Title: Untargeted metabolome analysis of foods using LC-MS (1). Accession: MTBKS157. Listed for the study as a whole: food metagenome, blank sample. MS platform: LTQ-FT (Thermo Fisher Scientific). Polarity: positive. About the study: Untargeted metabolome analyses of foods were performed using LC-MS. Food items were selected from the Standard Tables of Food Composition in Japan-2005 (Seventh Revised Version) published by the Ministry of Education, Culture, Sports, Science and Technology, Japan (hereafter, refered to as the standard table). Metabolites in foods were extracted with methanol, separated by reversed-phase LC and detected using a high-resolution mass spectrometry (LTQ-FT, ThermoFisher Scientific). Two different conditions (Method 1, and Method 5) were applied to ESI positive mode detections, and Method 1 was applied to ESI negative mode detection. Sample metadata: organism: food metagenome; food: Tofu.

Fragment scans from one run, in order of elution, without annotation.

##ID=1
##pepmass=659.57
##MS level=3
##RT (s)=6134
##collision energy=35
195.3022,4
227.4317,4
275.2057,18
292.7636,8
293.3661,100
311.3375,4
331.8304,3
347.0426,4
349.0644,20
351.0280,3
367.3525,21
381.8331,5
395.0316,5
471.6580,7
487.4055,4
503.1093,3
519.4731,4
531.0452,4
543.6270,6
559.6489,5
631.4719,65
641.5635,56
END

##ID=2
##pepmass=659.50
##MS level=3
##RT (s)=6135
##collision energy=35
275.2494,25
277.3188,3
293.2651,100
349.3635,8
365.2751,3
367.3458,17
375.2788,3
379.5401,2
383.2457,5
385.2496,2
435.0718,6
447.2756,2
471.4598,2
477.7747,4
487.4226,3
491.4390,2
497.7200,2
561.5472,11
603.7447,3
623.7941,4
631.6550,100
641.6144,50
END

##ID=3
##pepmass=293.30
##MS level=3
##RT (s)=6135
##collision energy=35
90.9955,50
96.7317,21
106.9159,47
108.1174,22
109.0070,26
120.9649,14
135.0372,26
145.0220,80
151.0481,19
154.9860,22
158.9661,28
163.0647,18
177.1678,15
183.0602,19
191.1784,30
219.4115,19
223.0580,20
237.0030,29
275.1290,100
279.1354,16
END

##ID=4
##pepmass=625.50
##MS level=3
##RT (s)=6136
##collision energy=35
229.2729,11
241.3952,16
267.0522,13
269.2343,13
275.2930,71
277.1832,18
293.3172,11
351.2683,19
381.4636,17
435.5308,12
445.3455,18
487.1749,13
493.6870,15
499.5428,13
511.3475,47
513.5204,30
515.3848,15
533.5732,23
551.6776,61
569.3898,13
571.4438,16
607.5161,100
END

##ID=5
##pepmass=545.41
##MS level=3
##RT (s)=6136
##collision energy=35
159.0898,7
177.1189,6
179.2344,22
185.1917,7
207.2271,8
211.5713,4
231.1348,4
273.5264,25
277.3333,100
290.4988,3
295.0638,21
317.3884,9
325.6675,5
343.5003,6
353.5530,2
435.5411,3
483.5341,2
527.6400,12
END

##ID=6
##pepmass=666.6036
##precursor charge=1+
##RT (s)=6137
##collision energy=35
267.2222,27
297.2344,58
373.2479,37
375.7216,21
385.1666,26
413.2824,37
448.9863,35
468.2877,32
469.2970,38
479.3877,29
494.3454,46
522.4230,23
536.3845,38
561.0234,26
585.6292,43
599.3382,43
617.3041,60
634.5116,48
635.3558,100
647.5226,25
648.7300,100
649.7266,89
END

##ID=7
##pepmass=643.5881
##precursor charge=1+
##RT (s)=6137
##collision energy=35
227.2543,5
291.2937,4
295.0898,6
309.3307,3
397.3474,5
437.4188,3
471.3908,3
473.4662,3
491.1924,3
519.3453,5
532.0314,4
533.3969,7
543.6219,6
545.4763,11
555.2332,4
569.5306,4
573.5849,3
607.4702,31
612.3668,3
624.8589,9
625.5203,100
626.3754,5
END

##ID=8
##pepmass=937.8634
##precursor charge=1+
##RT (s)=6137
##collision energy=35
417.1806,100
431.2226,40
435.1832,11
447.3568,8
475.2258,7
489.1489,6
593.6249,6
625.4402,11
634.6669,10
661.5366,6
669.2172,16
681.5854,8
685.5792,52
752.6080,7
757.1828,9
837.5684,7
865.5820,7
893.8043,7
901.3990,20
902.0259,8
919.5223,30
920.4787,7
END

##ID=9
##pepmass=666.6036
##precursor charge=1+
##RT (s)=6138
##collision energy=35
285.0487,9
295.2743,8
317.2377,19
354.3525,18
371.2034,11
389.1910,24
415.3999,14
417.1586,17
420.4415,9
527.6758,11
569.5349,18
586.0234,8
594.2152,8
597.4309,14
618.4765,11
623.6887,10
625.4344,18
631.4598,10
643.7327,9
649.0260,61
649.6703,100
650.4031,39
END

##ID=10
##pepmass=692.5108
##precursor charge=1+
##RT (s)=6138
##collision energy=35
346.3523,3
349.2927,3
351.2794,3
367.3658,4
503.2385,7
505.3696,5
523.4985,3
525.4600,3
531.4486,24
543.3802,39
545.3788,81
557.4901,4
585.4396,6
607.4899,20
625.4599,100
642.6699,2
643.4415,43
646.5059,5
657.5463,5
661.1354,5
673.7005,6
674.5377,8
END

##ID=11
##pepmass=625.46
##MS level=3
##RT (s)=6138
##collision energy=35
179.2720,8
196.5904,11
199.2706,9
215.2101,10
275.3221,27
277.2615,63
292.9723,11
295.1711,8
303.5477,10
313.2518,16
333.5435,9
345.3531,16
437.5396,30
457.4294,16
489.5330,8
499.4861,20
511.2986,25
515.5711,39
527.7263,13
533.5089,13
555.7160,10
607.4371,100
END

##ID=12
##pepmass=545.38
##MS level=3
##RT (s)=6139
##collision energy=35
161.2003,9
169.3569,4
179.1230,50
183.1789,4
187.2256,4
251.2238,10
259.3313,8
269.3902,6
277.1926,100
285.2905,2
295.1879,35
331.1180,3
355.4759,9
357.3010,8
407.2440,3
471.3981,30
527.5166,18
END

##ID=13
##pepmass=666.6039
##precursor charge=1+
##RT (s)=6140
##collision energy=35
311.3207,25
403.3099,27
412.1555,14
413.3143,25
424.3863,16
447.3311,15
470.7163,18
483.0443,15
495.2828,19
509.5741,16
520.5424,29
548.2166,14
593.0576,19
603.3980,21
606.3503,22
613.5638,34
620.5438,15
631.3206,33
635.7456,14
645.9086,18
648.6038,100
649.3420,41
END

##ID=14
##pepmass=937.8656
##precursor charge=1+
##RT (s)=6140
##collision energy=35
351.2853,6
417.1455,100
431.1500,84
433.2858,10
434.7135,32
435.4221,7
458.3387,7
487.5418,8
595.4948,5
625.6207,20
667.7092,5
669.0068,8
672.4606,7
685.6545,27
687.1047,7
761.9078,10
837.4558,7
877.8679,5
879.6634,6
919.1618,14
919.8597,25
920.5950,10
END

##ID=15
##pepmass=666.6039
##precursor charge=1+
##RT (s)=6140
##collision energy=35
317.3356,11
341.2919,9
369.3701,9
373.4169,19
389.2524,28
407.0411,11
409.1614,7
413.3353,8
439.2147,10
441.9220,6
511.5484,6
549.2386,7
577.4305,9
597.7228,30
618.8416,7
620.2217,6
623.7341,7
625.4354,6
631.5759,19
636.6700,6
649.5928,100
650.4874,14
END

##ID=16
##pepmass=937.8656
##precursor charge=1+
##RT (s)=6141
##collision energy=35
360.6856,4
373.3080,6
374.3623,5
417.1249,100
418.2950,24
431.1284,41
432.0279,12
433.1490,16
435.2394,12
436.3580,9
449.2705,4
450.4277,4
475.2661,4
561.3342,4
617.4564,7
642.9861,4
685.7044,12
686.8238,13
790.6424,4
879.5010,4
902.5252,6
920.6202,23
END

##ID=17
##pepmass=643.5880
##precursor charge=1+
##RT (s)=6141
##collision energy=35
311.2110,9
349.2698,13
365.1626,6
415.4294,4
417.6855,7
420.4775,5
472.2390,15
518.7742,5
523.1498,26
524.3948,5
534.6152,12
540.5157,10
556.0031,4
561.5965,5
577.1846,5
584.6520,7
586.4224,4
595.2500,17
608.7512,28
609.5146,7
626.4216,100
627.1722,31
END

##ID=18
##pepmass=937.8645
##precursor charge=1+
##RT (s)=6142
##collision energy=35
417.1838,100
431.1976,53
433.2439,13
449.2401,8
451.2036,9
472.1699,6
583.8762,4
603.3316,5
608.5409,4
609.4343,10
611.4763,6
625.5421,15
669.3714,20
681.6479,6
685.6691,34
713.6099,5
754.6138,6
795.6591,7
840.7440,6
901.6667,10
919.6833,60
920.6371,17
END

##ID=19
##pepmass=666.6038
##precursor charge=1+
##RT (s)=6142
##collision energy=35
277.2894,12
289.2006,12
317.2422,20
329.2088,14
373.2668,14
374.2314,21
375.3884,12
389.2332,24
406.3914,13
414.4849,42
493.2888,10
507.2021,9
527.6790,13
597.6211,18
600.1185,21
618.3016,17
625.5902,26
631.5580,14
632.5140,14
639.6190,25
649.0272,30
649.7715,100
END

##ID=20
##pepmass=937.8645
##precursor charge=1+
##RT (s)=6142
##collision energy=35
319.2633,6
339.2327,6
388.3199,10
415.1237,6
417.1135,100
418.1802,42
431.2292,62
432.1148,15
433.0472,7
435.3276,17
449.1107,9
558.4859,5
669.0530,11
671.6797,5
685.6376,16
686.6232,19
765.6800,6
838.1515,7
843.0996,7
849.5312,7
902.6098,11
920.7000,33
END

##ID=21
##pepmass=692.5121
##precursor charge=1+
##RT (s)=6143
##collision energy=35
277.3008,2
400.9571,3
503.5959,2
505.4105,4
513.5157,2
525.5746,2
531.3572,28
535.3942,2
543.4671,23
545.4088,100
549.2834,4
557.3904,3
577.5805,2
585.5950,8
607.4700,9
608.2637,2
625.4870,89
643.5244,41
657.5133,4
661.4840,5
673.6750,4
674.6644,6
END

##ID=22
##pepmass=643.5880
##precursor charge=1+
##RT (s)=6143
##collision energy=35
278.3199,4
293.1411,6
308.7241,4
348.3284,5
404.1372,4
435.7874,4
439.4604,10
472.6689,5
512.4810,5
513.8990,5
523.1722,27
546.1695,6
546.8104,6
568.1545,4
570.1368,7
577.6164,8
595.0909,17
608.7484,11
609.6102,7
613.3881,7
626.5049,100
627.3317,38
END

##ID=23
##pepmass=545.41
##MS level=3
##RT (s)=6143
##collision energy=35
171.2540,8
178.8598,10
235.1835,9
259.2463,13
277.0541,100
295.0137,16
349.7411,13
355.4291,8
403.2769,18
405.5710,18
471.3296,14
527.5361,12
END

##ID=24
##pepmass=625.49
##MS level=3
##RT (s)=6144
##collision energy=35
225.1954,48
257.3651,37
275.4862,46
277.2112,28
293.1633,21
331.3057,50
367.0759,37
381.5887,15
433.2881,17
487.3552,12
497.5891,88
501.4391,51
511.3525,61
515.2745,55
527.1916,31
547.6172,100
569.6221,19
589.7061,50
607.7087,59
END

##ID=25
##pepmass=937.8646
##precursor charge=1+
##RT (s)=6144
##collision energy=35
336.3683,9
415.2794,14
417.1878,94
418.2442,58
431.0157,88
432.1513,45
435.0510,14
608.4454,11
626.4102,12
627.6215,9
669.4618,10
685.5261,28
686.4832,22
697.5435,11
700.4378,9
742.5694,9
811.4441,9
850.7250,11
892.7102,12
902.7932,14
920.5891,100
921.3799,15
END

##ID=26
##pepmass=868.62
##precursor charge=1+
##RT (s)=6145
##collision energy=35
287.2361,21
351.7438,20
460.4172,25
487.2546,48
543.4194,77
544.4518,68
557.5924,54
558.4636,44
575.5217,19
626.1468,37
681.4034,22
695.5772,43
696.5773,47
697.6779,63
715.5945,77
781.6467,19
782.6948,73
783.7348,20
800.7370,20
801.7267,26
837.2720,27
850.4838,100
END

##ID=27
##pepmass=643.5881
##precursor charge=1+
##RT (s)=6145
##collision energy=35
271.3189,4
349.1887,5
353.1849,4
370.9829,4
373.2694,10
473.2466,10
476.6641,5
503.8854,4
523.1241,14
530.6857,4
542.4488,4
546.5796,12
557.8606,4
559.7077,4
570.9858,3
577.3431,13
591.2505,4
595.4180,16
608.3846,10
625.5207,5
626.5098,100
627.3525,28
END

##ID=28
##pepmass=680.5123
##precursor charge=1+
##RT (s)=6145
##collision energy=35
317.2726,16
333.3656,15
371.2944,6
373.3505,21
389.3030,22
430.5009,20
489.4390,5
531.3861,5
545.3788,5
569.5667,13
571.5326,27
583.7242,7
585.4172,100
597.5193,20
601.5441,7
629.5745,7
633.1082,11
646.4720,35
647.4618,22
663.7862,9
664.5742,26
665.2997,16
END

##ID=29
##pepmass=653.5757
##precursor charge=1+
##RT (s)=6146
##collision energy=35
204.9336,8
219.1294,9
229.2042,9
311.3724,9
319.3077,8
323.3932,8
355.2783,16
369.2258,16
371.3812,27
383.3748,100
389.2759,33
401.2558,36
406.8278,19
471.4684,13
578.5175,29
579.5559,8
593.5402,11
595.6249,12
599.6343,22
617.5862,11
635.4903,92
637.1081,9
END

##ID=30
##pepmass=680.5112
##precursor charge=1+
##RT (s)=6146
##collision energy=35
409.4322,12
505.5328,20
513.1969,14
531.4653,12
545.3420,13
565.0206,7
569.4084,8
583.5214,7
605.7005,10
612.9190,24
613.6027,20
620.4127,8
627.4793,51
631.5124,34
644.5681,26
645.5095,100
648.6994,12
649.4559,11
653.5098,10
661.5062,36
662.4111,68
663.1763,14
END

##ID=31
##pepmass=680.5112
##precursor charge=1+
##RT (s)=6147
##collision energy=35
317.3719,30
333.4066,47
349.1735,12
373.4318,28
389.2475,47
430.4926,23
445.3983,11
569.6238,21
571.4548,57
583.4667,19
585.4474,100
586.1164,17
601.6341,14
611.5047,13
615.4653,23
629.4177,15
633.3547,29
646.7380,27
647.5250,34
651.3575,12
664.2827,40
665.4704,13
END

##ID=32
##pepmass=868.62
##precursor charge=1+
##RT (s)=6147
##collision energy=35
275.3069,35
387.3057,31
405.2925,29
423.4998,67
463.5231,89
557.6344,34
559.4105,42
589.4578,47
610.6740,35
673.9839,59
675.4150,28
684.5573,31
691.4428,30
692.8599,30
695.6688,100
697.5631,77
699.8499,30
705.2879,30
733.7838,52
737.0314,45
797.5091,66
815.4995,58
END

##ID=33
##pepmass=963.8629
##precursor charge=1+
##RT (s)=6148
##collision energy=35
373.2327,7
429.3626,2
625.5578,100
642.8746,23
665.7513,4
666.4565,1
889.9068,10
945.4887,1
END

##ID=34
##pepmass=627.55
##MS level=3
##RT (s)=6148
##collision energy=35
185.1810,6
213.4057,6
221.3027,3
259.1934,8
277.2942,100
295.4171,5
297.3123,4
333.8022,5
350.4348,3
380.4385,3
386.5066,8
416.1820,4
427.4088,8
443.5881,8
507.4280,3
513.0163,12
515.4118,3
527.6297,7
535.5422,5
553.2601,9
571.4645,4
609.6035,15
END

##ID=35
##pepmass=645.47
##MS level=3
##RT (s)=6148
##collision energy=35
255.3399,7
259.2653,6
292.2945,3
295.3671,6
351.3922,13
397.8917,2
475.6385,3
503.4582,11
505.6301,9
545.3441,33
546.4762,4
600.3969,3
626.9890,6
627.6241,100
END

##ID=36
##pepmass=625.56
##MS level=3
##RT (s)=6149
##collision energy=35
225.2395,5
355.4344,2
371.2172,4
373.2644,100
388.6502,2
389.2922,3
390.5109,8
391.1647,23
413.9322,7
414.6711,2
END

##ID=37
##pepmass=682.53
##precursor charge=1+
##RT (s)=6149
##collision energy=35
317.1368,37
333.1746,39
371.2770,21
373.3572,38
389.3641,46
430.4723,28
489.4922,29
529.5762,20
531.2827,45
569.4789,17
571.5474,32
583.4174,33
585.5709,100
597.2796,23
612.4198,16
615.6791,22
629.4673,29
647.0114,41
647.6118,49
650.5657,19
663.6995,20
664.6646,44
END

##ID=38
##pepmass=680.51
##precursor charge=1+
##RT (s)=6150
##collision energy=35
248.9694,12
322.9952,21
341.1568,16
342.3061,17
353.4346,13
367.3611,11
387.2975,11
397.4366,14
423.4842,11
545.4761,25
576.3251,14
609.5673,11
613.6924,21
620.7267,11
627.5780,31
631.4555,20
633.9582,11
645.2807,100
649.3100,13
661.4146,24
662.4984,60
663.4902,23
END

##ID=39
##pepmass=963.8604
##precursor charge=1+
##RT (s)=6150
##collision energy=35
373.2920,6
390.7231,1
429.2643,3
625.4953,100
642.3917,7
643.0802,14
665.6943,4
666.3919,2
890.0031,10
END

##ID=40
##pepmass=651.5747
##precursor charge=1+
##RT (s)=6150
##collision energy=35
265.0641,2
309.1688,2
311.1497,10
325.2527,3
351.2883,12
369.2838,34
373.3736,2
422.8580,2
542.3782,2
570.5893,7
577.5865,100
581.4761,2
591.5566,1
592.7703,2
595.1470,27
596.3358,2
602.8376,4
607.4926,2
615.9473,2
619.5648,3
621.1546,2
633.4063,10
END

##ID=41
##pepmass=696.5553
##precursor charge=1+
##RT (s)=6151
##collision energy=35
471.4796,6
489.4920,16
511.3759,12
515.4009,9
517.4790,5
527.5835,4
529.4872,100
531.5102,4
547.5042,8
593.4631,5
611.5823,73
625.5638,4
627.9210,11
628.7228,37
629.5323,72
643.5201,8
646.5555,27
647.4340,32
661.5142,14
665.4312,8
677.8943,8
678.5793,7
END

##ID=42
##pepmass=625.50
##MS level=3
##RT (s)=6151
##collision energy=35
294.0793,3
373.2462,100
390.2322,10
391.2518,19
413.9465,12
END

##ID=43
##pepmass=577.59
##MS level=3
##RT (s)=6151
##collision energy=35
212.9829,4
247.2341,28
325.3549,100
327.2305,6
341.9390,8
343.3124,9
405.9849,6
423.5008,14
559.7747,12
561.5716,37
END

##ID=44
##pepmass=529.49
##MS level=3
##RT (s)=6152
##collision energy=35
174.9579,4
243.2287,5
253.2313,8
279.2622,6
295.5438,8
307.3240,7
317.1904,4
321.3320,4
325.3425,7
391.3839,9
403.5208,5
417.3453,6
419.4540,27
435.3587,9
437.4825,100
455.1609,11
457.2605,4
473.5241,17
475.5993,11
487.2130,8
493.6603,19
511.4166,58
END

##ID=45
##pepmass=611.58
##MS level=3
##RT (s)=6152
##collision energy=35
233.0774,24
259.3527,9
277.4751,15
311.2918,11
341.1460,10
353.4749,23
360.4685,43
367.6747,9
381.4172,9
403.4467,17
409.3751,11
411.4373,11
439.4876,37
461.5905,15
477.6628,23
501.5748,20
513.4677,38
519.3273,72
537.4223,42
555.5829,84
575.4641,10
593.4179,100
END

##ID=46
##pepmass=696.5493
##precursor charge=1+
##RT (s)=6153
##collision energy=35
335.3958,4
437.4416,5
489.3389,13
511.4240,6
515.6170,8
517.5047,6
529.5480,100
547.5826,6
561.4304,6
593.6445,4
611.5353,64
627.5027,4
628.6631,38
629.6452,76
643.5720,8
646.4258,25
647.4367,32
660.4415,4
661.4863,8
664.3581,10
665.3998,6
678.5251,12
END

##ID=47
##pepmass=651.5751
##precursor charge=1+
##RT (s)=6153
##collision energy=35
226.9950,1
265.1258,1
311.0470,10
327.2073,1
351.2609,7
369.1678,27
521.6955,2
538.7656,2
570.4580,5
577.6160,100
580.5818,2
581.5718,2
584.3331,2
588.4564,5
595.2089,36
602.1915,2
602.7935,2
615.1610,2
616.4516,1
619.5398,1
632.8288,2
633.5192,6
END

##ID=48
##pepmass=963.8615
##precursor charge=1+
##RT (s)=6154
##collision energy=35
373.3049,5
391.0146,1
429.4957,2
625.4715,100
642.3815,7
643.1592,14
665.7452,5
890.0037,9
END

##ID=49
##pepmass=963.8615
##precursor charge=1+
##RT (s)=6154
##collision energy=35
373.2677,9
374.3230,2
411.2526,1
429.3624,2
430.4834,1
625.5189,100
626.5233,56
642.3527,5
643.0462,20
644.0425,12
665.7354,5
666.4281,3
667.2803,2
889.9584,8
891.0782,8
END

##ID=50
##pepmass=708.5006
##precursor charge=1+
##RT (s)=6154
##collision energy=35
253.1483,7
275.0964,6
293.2357,28
349.3752,8
367.2830,20
519.3784,5
521.4955,5
541.4366,4
545.4998,8
559.4118,11
563.3723,10
577.3718,12
623.6984,5
627.4051,27
641.4934,93
644.7856,6
645.4631,14
658.9417,19
659.6009,100
663.3774,13
677.3182,26
690.5026,4
END

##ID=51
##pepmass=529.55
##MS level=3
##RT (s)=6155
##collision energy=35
173.1752,7
237.1880,11
271.5404,6
325.5176,11
327.4455,7
337.1130,7
339.3881,6
349.3777,6
353.3904,18
355.4348,6
401.7363,9
419.5405,28
431.5181,22
437.4224,100
445.5772,7
449.4876,7
455.4941,43
463.1694,6
473.4382,54
475.3921,23
493.5327,9
511.4445,93
END

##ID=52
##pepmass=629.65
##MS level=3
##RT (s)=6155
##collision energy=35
247.1601,5
253.1715,5
259.8183,4
261.2175,5
278.1742,7
295.2340,4
335.5798,11
343.3250,7
353.1653,6
395.4473,7
435.4736,10
459.3567,6
463.4321,5
499.5757,7
515.7571,7
519.6683,12
529.6171,7
537.5192,15
545.5533,6
555.4960,18
593.5513,7
611.6036,100
END

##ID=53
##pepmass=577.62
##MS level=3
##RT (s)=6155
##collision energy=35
177.1165,3
225.2619,3
247.3067,4
279.2857,5
295.2173,3
309.2764,21
325.2867,100
367.7212,2
393.5007,4
411.3575,5
423.4659,2
559.5410,2
561.7653,22
END

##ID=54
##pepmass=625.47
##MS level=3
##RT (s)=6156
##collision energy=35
373.3172,100
390.7879,22
391.4905,2
406.6757,2
414.1961,6
607.5541,2
END

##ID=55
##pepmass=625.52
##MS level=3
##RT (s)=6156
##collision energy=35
212.7992,2
371.0950,3
373.2372,100
373.8461,1
389.5518,2
391.1211,37
392.0051,2
411.4119,4
414.1276,12
446.8221,3
END

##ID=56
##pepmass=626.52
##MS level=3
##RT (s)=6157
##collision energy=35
371.0444,3
372.4605,13
373.2303,100
374.3593,39
389.2657,6
391.0760,29
392.2049,11
407.8479,2
413.6442,2
414.7007,12
493.1785,3
590.9694,2
END

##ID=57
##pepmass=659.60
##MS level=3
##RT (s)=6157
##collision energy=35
209.4980,5
235.4190,9
271.2418,6
275.1841,21
291.2515,24
293.2282,56
295.1815,14
309.3271,8
311.4208,8
343.2316,5
349.2064,25
351.2901,5
365.3872,14
367.4640,9
503.8542,11
519.5138,6
539.7421,5
543.2237,7
545.3687,6
623.7254,7
631.6086,15
641.6191,100
END

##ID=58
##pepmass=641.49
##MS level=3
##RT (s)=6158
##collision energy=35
227.4220,9
253.4275,11
275.2695,36
291.2342,11
293.3490,18
309.1370,11
333.6860,10
339.3705,10
351.6430,16
365.1487,7
379.2739,8
451.3743,10
487.4520,9
489.3489,8
516.9583,15
543.4020,19
549.3198,18
557.6980,17
567.4974,10
571.1893,10
585.8015,6
623.6252,100
END

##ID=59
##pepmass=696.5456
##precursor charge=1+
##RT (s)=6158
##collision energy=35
335.3699,5
437.4728,6
489.5147,9
491.2879,5
511.4284,9
515.5961,9
517.5038,4
527.3508,3
529.4357,100
543.4659,4
547.4688,7
611.4922,56
628.4037,30
629.6558,62
643.6021,5
646.3199,31
647.4190,28
660.7157,4
664.4651,11
665.4453,6
677.6558,3
678.4182,11
END

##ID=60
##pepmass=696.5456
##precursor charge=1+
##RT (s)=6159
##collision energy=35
437.5368,4
489.4017,12
490.3502,5
511.0029,5
511.7017,4
515.4932,12
516.5314,3
528.8801,15
529.4810,100
530.4855,38
531.4234,5
547.4368,4
611.5014,55
612.6081,24
629.5312,58
630.5428,24
647.3864,29
648.4553,11
661.3246,5
666.4772,4
678.5450,8
679.4991,6
END
